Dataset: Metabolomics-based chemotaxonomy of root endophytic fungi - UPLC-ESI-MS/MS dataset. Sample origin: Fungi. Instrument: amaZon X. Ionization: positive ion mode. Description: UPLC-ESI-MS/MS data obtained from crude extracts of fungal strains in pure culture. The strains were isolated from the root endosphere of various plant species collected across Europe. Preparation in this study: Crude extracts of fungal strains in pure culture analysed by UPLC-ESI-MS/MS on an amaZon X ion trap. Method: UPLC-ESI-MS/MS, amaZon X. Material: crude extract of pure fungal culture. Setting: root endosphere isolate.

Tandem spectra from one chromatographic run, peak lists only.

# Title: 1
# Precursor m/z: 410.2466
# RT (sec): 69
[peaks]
moz=190.021 | intensity=100
moz=284.055 | intensity=62
moz=283.220 | intensity=51
moz=300.960 | intensity=26
moz=289.020 | intensity=24
moz=162.109 | intensity=13
moz=377.149 | intensity=12
moz=191.070 | intensity=11
moz=230.992 | intensity=11
moz=390.306 | intensity=10
moz=267.147 | intensity=9
moz=134.053 | intensity=8
moz=379.116 | intensity=8
moz=288.304 | intensity=8
moz=320.897 | intensity=7
moz=353.178 | intensity=7
moz=375.397 | intensity=7
moz=309.209 | intensity=6
moz=369.372 | intensity=6
moz=201.210 | intensity=6
moz=394.084 | intensity=6
moz=268.116 | intensity=5
moz=391.741 | intensity=4
moz=227.052 | intensity=4
moz=192.115 | intensity=4
moz=369.148 | intensity=4
moz=305.084 | intensity=4
moz=295.240 | intensity=3
moz=351.020 | intensity=3
moz=407.147 | intensity=3
moz=254.990 | intensity=3
moz=391.209 | intensity=3
moz=312.117 | intensity=3
moz=363.276 | intensity=2
moz=190.865 | intensity=2
moz=393.079 | intensity=2
//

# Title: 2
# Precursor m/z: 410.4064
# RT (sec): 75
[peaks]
moz=283.128 | intensity=100
moz=189.986 | intensity=67
moz=379.240 | intensity=19
moz=213.046 | intensity=16
moz=190.955 | intensity=13
moz=134.166 | intensity=13
moz=162.052 | intensity=12
moz=339.398 | intensity=12
moz=394.085 | intensity=10
moz=401.209 | intensity=8
moz=231.084 | intensity=7
moz=392.983 | intensity=7
moz=393.208 | intensity=7
moz=289.076 | intensity=7
moz=191.129 | intensity=7
moz=366.022 | intensity=6
moz=312.084 | intensity=6
moz=284.148 | intensity=6
moz=380.117 | intensity=6
moz=290.150 | intensity=6
moz=397.241 | intensity=6
moz=337.053 | intensity=5
moz=389.272 | intensity=5
moz=185.147 | intensity=5
moz=394.283 | intensity=5
moz=289.865 | intensity=4
moz=350.334 | intensity=4
moz=288.840 | intensity=4
moz=345.147 | intensity=4
moz=300.959 | intensity=4
moz=373.083 | intensity=3
moz=359.197 | intensity=3
moz=243.052 | intensity=2
moz=269.897 | intensity=2
moz=355.208 | intensity=2
moz=334.116 | intensity=2
//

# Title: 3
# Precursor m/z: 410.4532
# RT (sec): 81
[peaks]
moz=283.202 | intensity=100
moz=190.038 | intensity=47
moz=162.114 | intensity=26
moz=373.180 | intensity=25
moz=288.116 | intensity=22
moz=284.052 | intensity=20
moz=367.687 | intensity=19
moz=305.991 | intensity=17
moz=148.991 | intensity=17
moz=288.972 | intensity=14
moz=289.960 | intensity=12
moz=191.053 | intensity=12
moz=267.241 | intensity=11
moz=379.210 | intensity=11
moz=370.430 | intensity=10
moz=120.116 | intensity=8
moz=393.147 | intensity=7
moz=213.116 | intensity=7
moz=318.834 | intensity=7
moz=393.374 | intensity=7
moz=284.238 | intensity=7
moz=368.196 | intensity=7
moz=391.928 | intensity=6
moz=349.209 | intensity=6
moz=394.209 | intensity=6
moz=311.959 | intensity=5
moz=159.147 | intensity=5
moz=292.896 | intensity=5
moz=362.772 | intensity=5
moz=389.334 | intensity=5
moz=225.991 | intensity=5
moz=364.209 | intensity=5
moz=144.177 | intensity=4
moz=134.116 | intensity=4
moz=336.177 | intensity=4
moz=317.051 | intensity=3
//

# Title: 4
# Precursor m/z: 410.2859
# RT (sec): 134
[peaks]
moz=283.191 | intensity=100
moz=190.057 | intensity=39
moz=306.897 | intensity=27
moz=289.028 | intensity=23
moz=169.897 | intensity=16
moz=365.022 | intensity=16
moz=284.057 | intensity=15
moz=393.354 | intensity=15
moz=389.337 | intensity=12
moz=134.095 | intensity=12
moz=162.008 | intensity=11
moz=336.055 | intensity=11
moz=373.397 | intensity=10
moz=392.967 | intensity=9
moz=284.214 | intensity=8
moz=375.121 | intensity=8
moz=241.055 | intensity=8
moz=355.007 | intensity=7
moz=339.710 | intensity=7
moz=213.071 | intensity=7
moz=368.085 | intensity=7
moz=288.688 | intensity=6
moz=369.115 | intensity=6
moz=208.021 | intensity=6
moz=404.865 | intensity=6
moz=325.053 | intensity=5
moz=368.403 | intensity=5
moz=299.241 | intensity=5
moz=192.052 | intensity=4
moz=369.831 | intensity=4
moz=373.866 | intensity=4
moz=271.178 | intensity=4
moz=374.060 | intensity=4
moz=335.240 | intensity=4
moz=374.836 | intensity=3
moz=275.116 | intensity=3
//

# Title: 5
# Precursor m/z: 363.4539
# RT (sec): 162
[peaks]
moz=321.241 | intensity=100
moz=345.237 | intensity=83
moz=345.044 | intensity=74
moz=351.116 | intensity=69
moz=344.803 | intensity=67
moz=326.053 | intensity=62
moz=326.959 | intensity=59
moz=138.991 | intensity=47
moz=342.303 | intensity=40
moz=332.829 | intensity=12
//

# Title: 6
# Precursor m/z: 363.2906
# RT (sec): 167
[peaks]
moz=269.210 | intensity=100
moz=240.153 | intensity=67
moz=347.209 | intensity=47
moz=134.019 | intensity=43
moz=254.053 | intensity=38
moz=318.084 | intensity=38
moz=182.146 | intensity=27
moz=322.790 | intensity=11
moz=157.049 | intensity=7
moz=248.105 | intensity=5
moz=320.073 | intensity=5
//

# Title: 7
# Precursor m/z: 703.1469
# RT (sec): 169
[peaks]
moz=363.071 | intensity=100
moz=599.866 | intensity=43
moz=693.055 | intensity=39
moz=532.774 | intensity=32
moz=444.991 | intensity=29
moz=622.834 | intensity=27
moz=614.152 | intensity=26
moz=684.161 | intensity=22
moz=571.397 | intensity=21
moz=581.210 | intensity=20
moz=627.959 | intensity=20
moz=683.241 | intensity=19
moz=255.209 | intensity=19
moz=666.898 | intensity=18
moz=511.147 | intensity=18
moz=653.116 | intensity=18
moz=317.212 | intensity=18
moz=528.710 | intensity=17
moz=692.741 | intensity=17
moz=640.631 | intensity=17
moz=665.950 | intensity=17
moz=668.020 | intensity=16
moz=372.996 | intensity=16
moz=637.210 | intensity=16
moz=594.428 | intensity=16
moz=658.617 | intensity=16
moz=418.116 | intensity=16
moz=690.852 | intensity=16
moz=640.175 | intensity=15
moz=364.105 | intensity=14
moz=421.866 | intensity=14
moz=493.085 | intensity=13
moz=428.960 | intensity=12
moz=382.084 | intensity=12
moz=445.321 | intensity=12
moz=660.428 | intensity=12
//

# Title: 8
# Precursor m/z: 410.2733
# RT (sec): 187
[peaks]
moz=283.137 | intensity=100
moz=189.953 | intensity=55
moz=289.158 | intensity=35
moz=213.172 | intensity=25
moz=162.019 | intensity=22
moz=349.161 | intensity=18
moz=373.086 | intensity=16
moz=311.133 | intensity=13
moz=284.959 | intensity=12
moz=318.116 | intensity=11
moz=284.110 | intensity=10
moz=190.140 | intensity=9
moz=237.898 | intensity=9
moz=275.084 | intensity=8
moz=365.181 | intensity=7
moz=368.272 | intensity=7
moz=389.116 | intensity=7
moz=383.929 | intensity=7
moz=190.985 | intensity=6
moz=384.803 | intensity=6
moz=367.085 | intensity=6
moz=337.874 | intensity=6
moz=219.021 | intensity=5
moz=178.991 | intensity=5
moz=391.178 | intensity=5
moz=341.273 | intensity=5
moz=249.021 | intensity=5
moz=348.271 | intensity=4
moz=189.240 | intensity=4
moz=369.334 | intensity=4
moz=159.084 | intensity=4
moz=267.052 | intensity=3
moz=359.115 | intensity=3
moz=243.240 | intensity=3
moz=240.053 | intensity=3
moz=362.803 | intensity=3
//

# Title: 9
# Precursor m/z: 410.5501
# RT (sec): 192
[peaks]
moz=283.152 | intensity=100
moz=213.043 | intensity=76
moz=190.010 | intensity=66
moz=324.084 | intensity=27
moz=284.005 | intensity=25
moz=288.147 | intensity=24
moz=162.035 | intensity=21
moz=341.118 | intensity=21
moz=366.087 | intensity=20
moz=379.241 | intensity=17
moz=375.005 | intensity=16
moz=332.961 | intensity=16
moz=213.991 | intensity=15
moz=134.058 | intensity=14
moz=211.022 | intensity=14
moz=118.147 | intensity=13
moz=372.897 | intensity=12
moz=369.241 | intensity=11
moz=311.130 | intensity=11
moz=408.402 | intensity=10
moz=192.124 | intensity=10
moz=319.181 | intensity=10
moz=288.906 | intensity=10
moz=291.209 | intensity=9
moz=156.052 | intensity=9
moz=391.053 | intensity=9
moz=284.170 | intensity=9
moz=247.209 | intensity=8
moz=392.323 | intensity=8
moz=350.116 | intensity=8
moz=347.112 | intensity=8
moz=191.178 | intensity=7
moz=119.021 | intensity=7
moz=289.055 | intensity=7
moz=369.437 | intensity=6
moz=404.115 | intensity=6
//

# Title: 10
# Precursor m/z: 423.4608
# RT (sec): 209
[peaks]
moz=309.053 | intensity=100
moz=407.772 | intensity=98
moz=411.491 | intensity=91
moz=405.772 | intensity=80
moz=157.053 | intensity=65
moz=407.151 | intensity=65
moz=294.365 | intensity=63
moz=334.028 | intensity=63
moz=377.140 | intensity=63
moz=321.147 | intensity=61
moz=218.866 | intensity=57
moz=307.084 | intensity=46
moz=325.022 | intensity=46
moz=329.147 | intensity=43
moz=333.749 | intensity=41
moz=334.865 | intensity=39
moz=276.022 | intensity=37
moz=386.052 | intensity=34
moz=289.263 | intensity=34
moz=404.897 | intensity=32
moz=363.147 | intensity=31
moz=379.209 | intensity=29
moz=201.022 | intensity=29
moz=382.053 | intensity=26
moz=386.833 | intensity=24
moz=378.053 | intensity=22
moz=359.116 | intensity=20
moz=360.772 | intensity=20
moz=406.458 | intensity=19
moz=295.989 | intensity=18
moz=388.302 | intensity=17
moz=310.146 | intensity=16
moz=361.958 | intensity=14
moz=362.184 | intensity=13
moz=321.351 | intensity=13
moz=230.989 | intensity=11
//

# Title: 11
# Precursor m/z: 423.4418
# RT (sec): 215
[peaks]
moz=363.013 | intensity=100
moz=319.030 | intensity=62
moz=406.094 | intensity=25
moz=289.020 | intensity=24
moz=387.085 | intensity=24
moz=363.990 | intensity=24
moz=421.765 | intensity=23
moz=407.231 | intensity=22
moz=365.803 | intensity=22
moz=405.053 | intensity=22
moz=388.086 | intensity=21
moz=273.209 | intensity=21
moz=308.179 | intensity=19
moz=356.178 | intensity=19
moz=360.242 | intensity=18
moz=341.241 | intensity=16
moz=397.864 | intensity=13
moz=291.147 | intensity=13
moz=191.084 | intensity=11
moz=287.991 | intensity=11
moz=302.993 | intensity=10
moz=248.084 | intensity=10
moz=310.209 | intensity=9
moz=389.180 | intensity=9
moz=291.959 | intensity=9
moz=368.245 | intensity=8
moz=317.146 | intensity=8
moz=201.990 | intensity=7
moz=330.052 | intensity=6
moz=173.083 | intensity=6
moz=378.992 | intensity=6
moz=289.135 | intensity=5
moz=294.333 | intensity=5
moz=345.177 | intensity=5
moz=385.864 | intensity=4
moz=335.114 | intensity=4
//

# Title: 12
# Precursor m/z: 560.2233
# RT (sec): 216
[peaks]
moz=291.084 | intensity=100
moz=217.066 | intensity=63
moz=292.103 | intensity=43
moz=550.678 | intensity=26
moz=546.740 | intensity=24
moz=493.366 | intensity=18
moz=514.005 | intensity=18
moz=343.991 | intensity=15
moz=231.101 | intensity=15
moz=527.213 | intensity=14
moz=330.054 | intensity=13
moz=540.697 | intensity=13
moz=469.518 | intensity=12
moz=542.107 | intensity=12
moz=544.104 | intensity=12
moz=329.084 | intensity=12
moz=540.838 | intensity=11
moz=513.287 | intensity=11
moz=520.023 | intensity=10
moz=192.928 | intensity=9
moz=445.397 | intensity=9
moz=541.303 | intensity=9
moz=503.714 | intensity=8
moz=499.149 | intensity=8
moz=542.285 | intensity=8
moz=525.058 | intensity=8
moz=360.272 | intensity=8
moz=356.397 | intensity=7
moz=215.084 | intensity=7
moz=397.210 | intensity=7
moz=293.156 | intensity=7
moz=511.553 | intensity=7
moz=466.053 | intensity=7
moz=530.303 | intensity=7
moz=426.772 | intensity=6
moz=522.889 | intensity=6
//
